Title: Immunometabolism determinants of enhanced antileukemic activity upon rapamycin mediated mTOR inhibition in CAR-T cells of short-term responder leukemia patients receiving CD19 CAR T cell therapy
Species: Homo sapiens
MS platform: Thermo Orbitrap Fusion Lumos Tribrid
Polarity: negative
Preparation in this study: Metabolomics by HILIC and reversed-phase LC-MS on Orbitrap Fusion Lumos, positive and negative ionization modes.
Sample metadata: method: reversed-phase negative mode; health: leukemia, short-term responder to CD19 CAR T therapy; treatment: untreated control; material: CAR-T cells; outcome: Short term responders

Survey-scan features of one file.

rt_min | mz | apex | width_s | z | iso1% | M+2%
1.68 | 510.981 | 1.6e5 | 4 | - | - | -
1.68 | 610.211 | 1.3e5 | 2 | - | - | -
1.68 | 546.958 | 1.3e5 | 3 | - | - | -
1.68 | 586.976 | 1.3e5 | 2 | - | - | -
1.68 | 492.007 | 1.2e5 | 3 | - | - | -
1.68 | 652.095 | 1.1e5 | 3 | - | - | -
1.68 | 385.092 | 1.1e5 | 4 | - | - | -
1.68 | 524.976 | 9.8e4 | 3 | - | - | -
1.68 | 686.150 | 9.5e4 | 2 | - | - | -
1.68 | 514.084 | 9.4e4 | 3 | - | - | -
1.68 | 632.193 | 9.0e4 | 2 | - | - | -
1.69 | 662.102 | 6.1e5 | 5 | 1 | 23 | -
1.69 | 709.114 | 4.2e5 | 4 | - | - | -
1.69 | 322.152 | 3.8e5 | 4 | - | - | -
1.69 | 386.100 | 3.6e5 | 4 | - | - | -
1.69 | 465.972 | 3.2e5 | 4 | 1 | 27 | -
1.69 | 344.134 | 2.6e5 | 5 | - | - | -
1.69 | 267.066 | 2.6e5 | 4 | - | - | -
1.69 | 435.043 | 2.1e5 | 4 | - | - | -
1.69 | 338.067 | 2.1e5 | 4 | - | - | -
1.69 | 480.004 | 1.6e5 | 3 | - | - | -
1.69 | 731.095 | 1.4e5 | 3 | - | - | -
1.69 | 427.984 | 1.2e5 | 4 | - | - | -
1.69 | 601.013 | 1.2e5 | 2 | - | - | -
1.69 | 413.037 | 1.2e5 | 4 | - | - | -
1.69 | 686.087 | 1.2e5 | 4 | - | - | -
1.69 | 706.052 | 1.1e5 | 2 | - | - | -
1.69 | 526.057 | 9.4e4 | 3 | - | - | -
1.69 | 697.104 | 8.4e4 | 3 | - | - | -
1.69 | 266.946 | 8.4e4 | 4 | - | - | -
1.69 | 208.143 | 8.2e4 | 4 | - | - | -
1.69 | 265.050 | 7.7e4 | 4 | - | - | -
1.69 | 384.152 | 4.6e5 | 5 | 1 | 11 | -
1.69 | 398.188 | 4.3e5 | 4 | 1 | 16 | -
1.69 | 272.089 | 3.8e5 | 4 | - | - | -
1.69 | 406.002 | 3.4e5 | 4 | 1 | 29 | -
1.69 | 325.991 | 2.8e5 | 4 | - | - | -
1.69 | 375.063 | 2.3e5 | 5 | 1 | 29 | 32
1.69 | 411.040 | 2.1e5 | 4 | - | - | -
1.69 | 406.134 | 1.7e5 | 4 | - | - | -
1.69 | 404.054 | 1.6e5 | 4 | - | - | -
1.69 | 145.014 | 1.6e5 | 4 | - | - | -
1.69 | 426.036 | 1.5e5 | 4 | - | - | -
1.69 | 199.038 | 1.5e5 | 4 | - | - | -
1.69 | 324.149 | 1.4e5 | 4 | - | - | -
1.69 | 646.170 | 1.3e5 | 3 | - | - | -
1.69 | 273.966 | 1.1e5 | 3 | - | - | -
1.69 | 346.130 | 9.8e4 | 4 | - | - | -
1.69 | 233.060 | 9.6e4 | 3 | - | - | -
1.69 | 168.067 | 9.6e4 | 4 | - | - | -
1.69 | 460.028 | 9.3e4 | 5 | - | - | -
1.69 | 339.086 | 9.3e4 | 4 | - | - | -
1.69 | 615.241 | 9.2e4 | 2 | - | - | -
1.69 | 635.142 | 8.7e4 | 2 | - | - | -
1.69 | 666.072 | 7.9e4 | 2 | - | - | -
1.69 | 573.356 | 7.6e4 | 2 | - | - | -
1.71 | 208.983 | 7.1e5 | 6 | - | - | -
1.71 | 171.947 | 6.8e5 | 6 | - | - | -
1.71 | 188.949 | 5.1e5 | 6 | - | - | -
1.71 | 384.033 | 5.0e5 | 6 | 1 | 12 | -
1.71 | 429.118 | 4.5e5 | 4 | 1 | 21 | -
1.71 | 228.049 | 4.5e5 | 4 | - | - | -
1.71 | 232.975 | 3.8e5 | 4 | - | - | -
1.71 | 178.920 | 3.6e5 | 5 | - | - | -
1.71 | 187.001 | 3.6e5 | 5 | - | - | -
1.71 | 229.972 | 3.4e5 | 4 | - | - | -
1.71 | 313.005 | 3.3e5 | 4 | - | - | -
1.71 | 187.978 | 2.9e5 | 4 | - | - | -
1.71 | 504.994 | 2.8e5 | 4 | 1 | 22 | -
1.71 | 334.987 | 1.9e5 | 4 | - | - | -
1.71 | 155.952 | 1.8e5 | 4 | - | - | -
1.71 | 144.959 | 1.7e5 | 6 | - | - | -
1.71 | 241.974 | 1.3e5 | 4 | - | - | -
1.71 | 329.945 | 1.3e5 | 4 | - | - | -
1.71 | 420.010 | 1.3e5 | 4 | - | - | -
1.71 | 669.135 | 1.3e5 | 4 | - | - | -
1.71 | 236.971 | 1.2e5 | 4 | - | - | -
1.71 | 217.012 | 1.2e5 | 4 | - | - | -
1.71 | 420.124 | 1.2e5 | 3 | - | - | -
1.71 | 471.002 | 1.1e5 | 4 | - | - | -
1.71 | 411.969 | 1.1e5 | 3 | - | - | -
1.71 | 320.950 | 1.1e5 | 4 | - | - | -
1.71 | 269.025 | 1.1e5 | 4 | - | - | -
1.71 | 486.924 | 1.0e5 | 3 | - | - | -
1.71 | 464.943 | 1.0e5 | 3 | - | - | -
1.71 | 694.103 | 9.9e4 | 3 | - | - | -
1.71 | 307.035 | 9.6e4 | 3 | - | - | -
1.71 | 691.117 | 9.4e4 | 3 | - | - | -
1.71 | 386.017 | 9.3e4 | 4 | - | - | -
1.71 | 506.975 | 9.3e4 | 4 | - | - | -
1.71 | 232.914 | 9.0e4 | 5 | - | - | -
1.71 | 269.941 | 9.0e4 | 4 | - | - | -
1.71 | 242.979 | 8.9e4 | 3 | - | - | -
1.71 | 396.046 | 8.6e4 | 4 | - | - | -
1.71 | 130.051 | 8.2e4 | 4 | - | - | -
1.71 | 258.949 | 8.1e4 | 4 | - | - | -
1.72 | 157.863 | 5.1e5 | 6 | - | - | -
1.72 | 223.918 | 4.5e5 | 6 | - | - | -
1.72 | 239.913 | 4.3e5 | 5 | - | - | -
1.72 | 268.978 | 3.9e5 | 4 | - | - | -
1.72 | 343.982 | 3.5e5 | 4 | - | - | -
1.72 | 173.963 | 3.2e5 | 4 | - | - | -
1.72 | 159.860 | 3.0e5 | 5 | - | - | -
1.72 | 461.976 | 3.0e5 | 7 | 1 | 18 | -
1.72 | 259.872 | 2.9e5 | 5 | - | - | -
1.72 | 234.976 | 2.8e5 | 4 | - | - | -
1.72 | 148.980 | 2.8e5 | 6 | - | - | -
1.72 | 228.942 | 2.6e5 | 6 | - | - | -
1.72 | 369.022 | 2.6e5 | 5 | - | - | -
1.72 | 267.944 | 2.4e5 | 4 | - | - | -
1.72 | 227.973 | 1.8e5 | 3 | - | - | -
1.72 | 263.008 | 1.7e5 | 4 | - | - | -
1.72 | 225.915 | 1.6e5 | 6 | - | - | -
1.72 | 217.883 | 1.6e5 | 4 | - | - | -
1.72 | 420.917 | 1.5e5 | 4 | - | - | -
1.72 | 180.921 | 1.4e5 | 5 | - | - | -
1.72 | 351.926 | 1.4e5 | 4 | - | - | -
1.72 | 299.955 | 1.2e5 | 4 | - | - | -
1.72 | 234.915 | 1.2e5 | 4 | - | - | -
1.72 | 446.965 | 1.2e5 | 6 | - | - | -
1.72 | 189.957 | 1.1e5 | 6 | - | - | -
1.72 | 386.844 | 1.1e5 | 4 | - | - | -
1.72 | 489.983 | 1.1e5 | 4 | - | - | -
1.72 | 180.917 | 1.1e5 | 6 | - | - | -
1.72 | 229.953 | 1.0e5 | 6 | - | - | -
1.72 | 275.889 | 1.0e5 | 6 | - | - | -
1.72 | 289.926 | 1.0e5 | 4 | - | - | -
1.72 | 482.009 | 9.5e4 | 4 | - | - | -
1.72 | 474.065 | 9.1e4 | 4 | - | - | -
1.72 | 211.894 | 8.9e4 | 5 | - | - | -
1.72 | 203.014 | 8.8e4 | 4 | - | - | -
1.73 | 196.957 | 2.0e5 | 6 | - | - | -
1.73 | 129.019 | 1.7e5 | 6 | - | - | -
1.73 | 190.950 | 1.3e5 | 6 | - | - | -
1.73 | 273.900 | 1.2e5 | 6 | - | - | -
1.73 | 218.982 | 9.8e4 | 6 | - | - | -
1.73 | 422.895 | 9.6e4 | 4 | - | - | -
1.73 | 169.900 | 8.4e4 | 4 | - | - | -
1.73 | 330.062 | 7.7e4 | 7 | - | - | -
1.74 | 114.027 | 5.4e5 | 3 | - | - | -
1.74 | 555.040 | 1.3e5 | 4 | - | - | -
1.75 | 337.988 | 6.7e5 | 4 | 1 | 10 | -
1.75 | 359.970 | 6.5e5 | 4 | 1 | 12 | -
1.75 | 307.059 | 4.4e5 | 3 | - | - | -
1.75 | 328.993 | 1.8e5 | 3 | - | - | -
1.75 | 535.139 | 1.6e5 | 4 | - | - | -
1.75 | 329.041 | 1.2e5 | 3 | - | - | -
1.75 | 436.906 | 1.2e5 | 4 | - | - | -
1.75 | 567.053 | 9.8e4 | 13 | - | - | -
1.75 | 524.111 | 9.3e4 | 2 | - | - | -
1.76 | 607.078 | 6.6e5 | 17 | - | - | -
1.76 | 315.004 | 3.8e5 | 7 | 1 | 9 | -
1.76 | 558.103 | 2.5e5 | 6 | 1 | 20 | -
1.76 | 543.092 | 2.1e5 | 6 | - | - | -
1.76 | 274.986 | 2.1e5 | 8 | - | - | -
1.76 | 611.015 | 1.8e5 | 5 | 1 | 32 | -
1.76 | 564.090 | 1.7e5 | 6 | - | - | -
1.76 | 580.085 | 1.6e5 | 6 | 1 | 18 | -
1.76 | 595.020 | 1.5e5 | 5 | - | - | -
1.76 | 367.915 | 1.4e5 | 8 | - | - | -
1.76 | 217.083 | 1.0e5 | 5 | - | - | -
1.76 | 565.072 | 9.6e4 | 4 | - | - | -
1.76 | 571.992 | 8.3e4 | 6 | - | - | -
1.76 | 427.958 | 8.1e4 | 3 | - | - | -
1.76 | 356.945 | 7.9e4 | 8 | - | - | -
1.77 | 349.989 | 6.4e5 | 4 | 1 | 17 | -
1.77 | 253.004 | 4.2e5 | 7 | 1 | 8 | -
1.77 | 542.108 | 2.2e5 | 6 | - | - | -
1.77 | 519.081 | 2.0e5 | 6 | 1 | 21 | -
1.77 | 336.986 | 1.5e5 | 8 | - | - | -
1.77 | 161.992 | 9.9e4 | 8 | - | - | -
1.78 | 345.934 | 6.4e5 | 8 | - | - | -
1.78 | 316.952 | 5.5e5 | 7 | 1 | 13 | -
1.78 | 115.921 | 5.3e5 | 13 | 1 | 13 | -
1.78 | 319.910 | 3.7e5 | 6 | 1 | 11 | 69
1.78 | 285.014 | 2.8e5 | 8 | - | - | -
1.78 | 487.973 | 2.7e5 | 6 | - | - | -
1.78 | 189.980 | 1.7e5 | 5 | - | - | -
1.78 | 427.016 | 1.5e5 | 8 | 2 | 33 | -
1.78 | 196.044 | 1.5e5 | 4 | - | - | -
1.78 | 277.967 | 1.4e5 | 6 | - | - | -
1.78 | 565.916 | 1.3e5 | 5 | 1 | 23 | -
1.78 | 281.938 | 1.2e5 | 6 | - | - | -
1.78 | 468.999 | 1.2e5 | 6 | - | - | -
1.78 | 355.887 | 1.1e5 | 6 | - | - | -
1.78 | 133.045 | 1.1e5 | 5 | - | - | -
1.78 | 284.941 | 1.1e5 | 7 | - | - | -
1.78 | 400.019 | 1.1e5 | 4 | - | - | -
1.78 | 533.038 | 1.0e5 | 5 | - | - | -
1.78 | 357.884 | 1.0e5 | 6 | - | - | -
1.78 | 481.964 | 7.6e4 | 6 | - | - | -
1.79 | 435.061 | 5.7e5 | 5 | 1 | 16 | -
1.79 | 203.966 | 5.5e5 | 6 | - | - | -
1.79 | 112.015 | 5.2e5 | 5 | - | - | -
1.79 | 217.027 | 5.2e5 | 7 | - | - | -
1.79 | 496.920 | 4.4e5 | 6 | 1 | 33 | -
1.79 | 177.034 | 4.4e5 | 6 | - | - | -
1.79 | 291.967 | 3.4e5 | 7 | - | - | -
1.79 | 435.014 | 3.4e5 | 5 | 1 | 19 | -
1.79 | 247.956 | 3.1e5 | 5 | 2 | 22 | -
1.79 | 442.014 | 2.9e5 | 4 | - | - | -
1.79 | 393.887 | 2.8e5 | 8 | - | - | -
1.79 | 443.003 | 2.7e5 | 5 | - | - | -
1.79 | 662.043 | 2.6e5 | 4 | 1 | 33 | -
1.79 | 541.986 | 2.5e5 | 5 | - | - | -
1.79 | 176.028 | 2.5e5 | 5 | - | - | -
1.79 | 563.967 | 2.2e5 | 5 | 1 | 23 | -
1.79 | 684.025 | 2.2e5 | 4 | 1 | 21 | -
1.79 | 447.017 | 2.1e5 | 5 | - | - | -
1.79 | 151.055 | 2.0e5 | 5 | - | - | -
1.79 | 239.943 | 1.9e5 | 7 | - | - | -
1.79 | 103.920 | 1.9e5 | 8 | - | - | -
1.79 | 412.073 | 1.9e5 | 5 | - | - | -
1.79 | 132.038 | 1.9e5 | 6 | - | - | -
1.79 | 289.968 | 1.8e5 | 7 | - | - | -
1.79 | 513.004 | 1.6e5 | 5 | 1 | 21 | -
1.79 | 594.898 | 1.6e5 | 5 | 1 | 26 | -
1.79 | 532.897 | 1.6e5 | 5 | - | - | -
1.79 | 265.967 | 1.5e5 | 6 | - | - | -
1.79 | 692.973 | 1.4e5 | 4 | 1 | 39 | -
1.79 | 159.977 | 1.3e5 | 7 | - | - | -
1.79 | 631.114 | 1.3e5 | 5 | - | - | -
1.79 | 457.043 | 1.1e5 | 7 | - | - | -
1.79 | 640.062 | 1.1e5 | 4 | - | - | -
1.79 | 429.054 | 1.1e5 | 4 | - | - | -
1.79 | 295.966 | 1.0e5 | 7 | - | - | -
1.79 | 414.929 | 9.8e4 | 6 | - | - | -
1.79 | 187.973 | 9.7e4 | 5 | - | - | -
1.79 | 204.974 | 8.7e4 | 7 | - | - | -
1.79 | 534.987 | 8.3e4 | 6 | - | - | -
1.79 | 714.955 | 7.9e4 | 4 | - | - | -
1.80 | 439.984 | 7.5e5 | 5 | 1 | 15 | -
1.80 | 409.054 | 5.0e5 | 5 | 1 | 14 | -
1.80 | 249.972 | 4.3e5 | 7 | 1 | 9 | -
1.80 | 111.009 | 3.8e5 | 5 | - | - | -
1.80 | 263.032 | 3.5e5 | 7 | - | - | -
1.80 | 456.009 | 3.3e5 | 3 | - | - | -
1.80 | 543.934 | 2.3e5 | 5 | 1 | 24 | 18
1.80 | 518.902 | 2.2e5 | 7 | - | - | -
1.80 | 144.990 | 1.6e5 | 5 | - | - | -
1.80 | 330.973 | 1.6e5 | 7 | - | - | -
1.80 | 255.001 | 1.4e5 | 7 | - | - | -
1.80 | 184.955 | 1.3e5 | 6 | - | - | -
1.80 | 383.859 | 1.1e5 | 7 | - | - | -
1.80 | 456.996 | 1.0e5 | 6 | - | - | -
1.80 | 292.013 | 1.0e5 | 5 | - | - | -
1.80 | 271.954 | 1.0e5 | 9 | - | - | -
1.80 | 499.928 | 9.2e4 | 6 | - | - | -
1.80 | 186.986 | 9.0e4 | 5 | - | - | -
1.80 | 431.036 | 8.9e4 | 5 | - | - | -
1.80 | 470.464 | 7.9e4 | 4 | - | - | -
1.80 | 492.895 | 7.9e4 | 5 | - | - | -
1.81 | 289.937 | 4.8e5 | 6 | - | - | -
1.81 | 165.987 | 2.8e5 | 7 | - | - | -
1.81 | 256.972 | 2.4e5 | 7 | - | - | -
1.81 | 122.894 | 2.0e5 | 10 | - | - | -
1.81 | 461.966 | 2.0e5 | 5 | - | - | -
1.81 | 292.956 | 1.6e5 | 7 | - | - | -
1.81 | 151.964 | 1.0e5 | 7 | - | - | -
1.81 | 286.941 | 9.6e4 | 6 | - | - | -
1.81 | 318.952 | 8.5e4 | 7 | - | - | -
1.81 | 585.950 | 8.0e4 | 7 | - | - | -
1.81 | 463.996 | 7.7e4 | 6 | - | - | -
1.82 | 438.885 | 2.2e5 | 9 | - | - | -
1.82 | 279.908 | 1.5e5 | 6 | - | - | -
1.84 | 350.905 | 8.0e4 | 11 | - | - | -
1.85 | 151.026 | 2.3e5 | 5 | - | - | -
1.86 | 361.949 | 6.8e5 | 10 | 1 | 10 | -
1.86 | 506.872 | 1.1e5 | 11 | - | - | -
1.86 | 357.924 | 9.8e4 | 6 | - | - | -
1.86 | 353.002 | 9.2e4 | 7 | - | - | -
1.87 | 331.020 | 3.1e5 | 6 | 1 | 10 | -
1.88 | 260.916 | 8.2e4 | 10 | - | - | -
1.89 | 309.901 | 5.5e5 | 11 | - | - | -
1.89 | 152.978 | 2.5e5 | 9 | - | - | -
1.89 | 326.903 | 9.8e4 | 7 | - | - | -
1.89 | 316.875 | 9.0e4 | 7 | - | - | -
1.89 | 369.922 | 7.7e4 | 7 | - | - | -
1.90 | 402.899 | 6.6e5 | 7 | 1 | 14 | -
1.90 | 538.874 | 5.7e5 | 6 | - | - | -
1.90 | 180.973 | 3.0e5 | 10 | - | - | -
1.90 | 154.974 | 2.3e5 | 9 | - | - | -
1.90 | 394.891 | 2.2e5 | 7 | - | - | -
1.90 | 210.963 | 2.0e5 | 8 | - | - | -
1.90 | 674.849 | 1.9e5 | 6 | 1 | 20 | -
1.90 | 532.866 | 9.6e4 | 7 | - | - | -
1.90 | 264.934 | 8.3e4 | 8 | - | - | -
1.90 | 427.865 | 8.0e4 | 6 | - | - | -
1.90 | 114.287 | 8.0e4 | 9 | - | - | -
1.90 | 397.826 | 7.8e4 | 7 | - | - | -
1.90 | 494.816 | 7.6e4 | 7 | - | - | -
1.90 | 328.904 | 7.6e4 | 7 | - | - | -
1.91 | 575.863 | 5.1e5 | 6 | 1 | 16 | -
1.91 | 303.914 | 4.5e5 | 10 | - | - | -
1.91 | 396.891 | 2.7e5 | 7 | - | - | -
1.91 | 382.940 | 2.3e5 | 8 | - | - | -
1.91 | 520.910 | 1.9e5 | 6 | 1 | 16 | -
1.91 | 505.880 | 1.5e5 | 6 | - | - | -
1.91 | 547.868 | 1.4e5 | 6 | - | - | -
1.91 | 266.924 | 1.3e5 | 9 | - | - | -
1.91 | 258.916 | 1.2e5 | 10 | - | - | -
1.91 | 334.911 | 8.9e4 | 7 | - | - | -
1.92 | 478.922 | 4.8e5 | 6 | - | - | -
1.92 | 112.994 | 3.5e5 | 9 | - | - | -
1.92 | 371.901 | 3.4e5 | 8 | - | - | -
1.92 | 275.918 | 2.8e5 | 9 | - | - | -
1.92 | 343.906 | 2.8e5 | 7 | - | - | -
1.92 | 828.766 | 2.6e5 | 5 | 1 | 21 | -
1.92 | 410.935 | 1.4e5 | 7 | - | - | -
1.92 | 565.835 | 1.4e5 | 6 | - | - | -
1.92 | 293.885 | 1.2e5 | 9 | - | - | -
1.92 | 309.880 | 8.9e4 | 10 | - | - | -
1.92 | 711.838 | 8.6e4 | 6 | - | - | -
1.92 | 409.898 | 8.3e4 | 7 | - | - | -
1.92 | 536.879 | 7.9e4 | 6 | - | - | -
1.92 | 238.858 | 7.9e4 | 11 | - | - | -
1.92 | 111.706 | 7.8e4 | 8 | - | - | -
1.93 | 692.791 | 2.4e5 | 5 | 1 | 24 | -
1.93 | 683.843 | 1.3e5 | 6 | - | - | -
1.93 | 378.918 | 1.2e5 | 7 | - | - | -
1.93 | 335.836 | 1.1e5 | 12 | - | - | -
1.93 | 624.803 | 9.2e4 | 6 | - | - | -
1.93 | 760.778 | 8.7e4 | 6 | - | - | -
1.93 | 539.875 | 8.4e4 | 6 | - | - | -
1.93 | 498.916 | 8.3e4 | 6 | - | - | -
1.93 | 398.887 | 8.3e4 | 8 | - | - | -
1.94 | 333.877 | 2.6e5 | 7 | - | - | -
1.94 | 361.872 | 2.5e5 | 7 | 1 | 15 | 39
1.94 | 333.839 | 1.4e5 | 12 | - | - | -
1.94 | 349.848 | 1.4e5 | 6 | - | - | -
1.94 | 271.832 | 1.1e5 | 9 | - | - | -
1.95 | 112.993 | 4.7e5 | 6 | - | - | -
1.95 | 277.821 | 4.5e5 | 11 | - | - | -
1.95 | 112.977 | 4.4e5 | 6 | - | - | -
1.95 | 112.995 | 2.8e5 | 3 | - | - | -
1.95 | 283.856 | 2.4e5 | 13 | - | - | -
1.95 | 362.941 | 1.7e5 | 6 | - | - | -
1.95 | 285.853 | 1.6e5 | 13 | - | - | -
1.95 | 335.874 | 9.2e4 | 7 | - | - | -
1.95 | 310.902 | 8.5e4 | 10 | - | - | -
1.96 | 129.039 | 5.5e5 | 2 | 1 | 5 | -
1.98 | 408.933 | 1.0e5 | 6 | - | - | -
1.99 | 366.893 | 2.7e5 | 5 | - | - | -
1.99 | 231.885 | 2.4e5 | 16 | - | - | -
1.99 | 340.945 | 2.1e5 | 6 | - | - | -
1.99 | 264.010 | 2.1e5 | 5 | - | - | -
1.99 | 376.999 | 2.0e5 | 5 | 1 | 15 | -
1.99 | 398.981 | 1.5e5 | 5 | 1 | 27 | -
1.99 | 368.890 | 1.4e5 | 5 | - | - | -
1.99 | 346.069 | 1.3e5 | 6 | - | - | -
1.99 | 295.948 | 9.1e4 | 6 | - | - | -
1.99 | 330.917 | 8.7e4 | 5 | - | - | -
1.99 | 129.032 | 8.4e4 | 6 | - | - | -
2.00 | 185.994 | 5.2e5 | 7 | 1 | 5 | 32
2.00 | 309.990 | 3.5e5 | 4 | - | - | -
2.00 | 247.994 | 3.1e5 | 6 | - | - | -
2.00 | 267.953 | 2.8e5 | 6 | 1 | 10 | -
2.00 | 226.012 | 2.2e5 | 6 | - | - | -
2.00 | 235.968 | 1.5e5 | 6 | - | - | -
2.00 | 257.078 | 1.3e5 | 4 | - | - | -
2.00 | 389.885 | 1.3e5 | 7 | - | - | -
2.00 | 345.966 | 1.2e5 | 5 | 1 | 30 | 34
2.00 | 322.940 | 1.2e5 | 7 | - | - | -
2.00 | 298.883 | 1.2e5 | 6 | - | - | -
2.00 | 377.977 | 1.1e5 | 5 | - | - | -
2.00 | 228.968 | 1.1e5 | 6 | - | - | -
2.00 | 244.963 | 9.9e4 | 6 | - | - | -
2.00 | 281.974 | 9.7e4 | 6 | - | - | -
2.00 | 253.908 | 8.4e4 | 6 | - | - | -
2.00 | 312.998 | 8.3e4 | 4 | - | - | -
2.01 | 227.960 | 5.1e5 | 6 | 1 | 6 | 19
2.01 | 252.900 | 3.5e5 | 6 | - | - | -
2.01 | 262.929 | 3.3e5 | 6 | - | - | -
2.01 | 292.871 | 3.0e5 | 5 | - | - | -
2.01 | 254.897 | 2.1e5 | 6 | - | - | -
2.01 | 217.931 | 1.6e5 | 6 | - | - | -
2.01 | 348.888 | 1.2e5 | 6 | - | - | -
2.01 | 264.926 | 1.1e5 | 6 | - | - | -
2.01 | 210.958 | 1.0e5 | 5 | - | - | -
2.01 | 257.993 | 9.6e4 | 7 | - | - | -
2.01 | 350.885 | 8.7e4 | 6 | - | - | -
2.01 | 381.943 | 8.1e4 | 4 | - | - | -
2.02 | 246.935 | 1.1e5 | 6 | - | - | -
2.03 | 298.906 | 9.3e4 | 6 | - | - | -
2.04 | 180.067 | 3.8e5 | 5 | 1 | 14 | -
2.04 | 213.919 | 9.7e4 | 10 | - | - | -
2.04 | 233.882 | 9.3e4 | 15 | - | - | -
2.05 | 248.054 | 1.6e5 | 5 | - | - | -
2.05 | 289.068 | 9.1e4 | 5 | - | - | -
2.05 | 241.914 | 8.1e4 | 5 | - | - | -
2.07 | 566.051 | 3.2e5 | 39 | - | - | -
2.07 | 243.062 | 3.0e5 | 5 | 1 | 9 | -
2.07 | 628.057 | 2.5e5 | 37 | - | - | -
2.07 | 219.846 | 2.2e5 | 11 | - | - | -
2.07 | 115.004 | 1.8e5 | 5 | - | - | -
2.07 | 608.080 | 1.7e5 | 20 | - | - | -
2.07 | 221.843 | 1.4e5 | 12 | - | - | -
2.07 | 136.892 | 9.7e4 | 42 | - | - | -
2.07 | 160.062 | 8.9e4 | 5 | - | - | -
2.07 | 279.039 | 8.8e4 | 5 | - | - | -
